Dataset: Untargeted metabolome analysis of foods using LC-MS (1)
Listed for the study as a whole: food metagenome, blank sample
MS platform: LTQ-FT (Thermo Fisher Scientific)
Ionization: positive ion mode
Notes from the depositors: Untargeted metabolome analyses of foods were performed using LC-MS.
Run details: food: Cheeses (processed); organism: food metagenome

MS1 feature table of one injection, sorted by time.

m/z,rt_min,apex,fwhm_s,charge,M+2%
1026.580,45.75,2.3e5,21,-,-
944.340,45.75,2.2e5,18,-,-
1027.182,45.78,9.1e5,12,-,-
1026.982,45.78,7.9e5,13,1,-
1057.582,45.78,4.2e5,24,-,-
997.827,45.78,2.5e5,17,-,-
778.437,45.81,1.0e6,13,1,10
662.290,45.81,5.1e5,15,1,-
1026.781,45.81,5.0e5,13,1,-
1057.013,45.81,3.6e5,11,1,-
1233.011,45.81,2.5e5,19,3,-
507.293,45.83,5.8e5,11,1,-
1057.298,45.83,5.1e5,17,-,-
998.113,45.83,2.3e5,8,-,-
669.869,45.85,7.1e5,13,2,-
1057.154,45.85,4.9e5,17,-,-
848.214,45.88,6.3e5,13,2,-
1162.030,45.88,3.0e5,11,-,-
800.401,45.88,2.6e5,10,2,-
1130.285,45.91,8.2e5,12,3,-
848.465,45.91,7.5e5,12,-,-
917.352,45.91,5.1e5,12,3,-
847.964,45.91,3.7e5,10,1,-
1076.826,45.91,3.7e5,6,-,-
1100.422,45.91,3.4e5,19,-,-
786.588,45.91,2.4e5,11,-,-
1051.835,45.91,2.3e5,20,-,-
917.187,45.94,4.3e5,10,3,-
917.021,45.94,3.3e5,9,3,-
470.251,45.94,2.7e5,13,-,-
1077.572,45.94,2.4e5,14,2,-
1100.621,45.94,2.4e5,17,-,-
765.406,45.97,7.7e5,16,2,-
942.734,45.97,4.4e5,11,-,-
941.856,45.97,3.8e5,14,1,-
837.428,45.97,3.1e5,14,3,-
905.481,45.97,2.9e5,12,1,-
566.823,45.97,2.8e5,11,2,-
1031.554,45.97,2.5e5,7,-,-
837.985,45.97,2.4e5,13,-,-
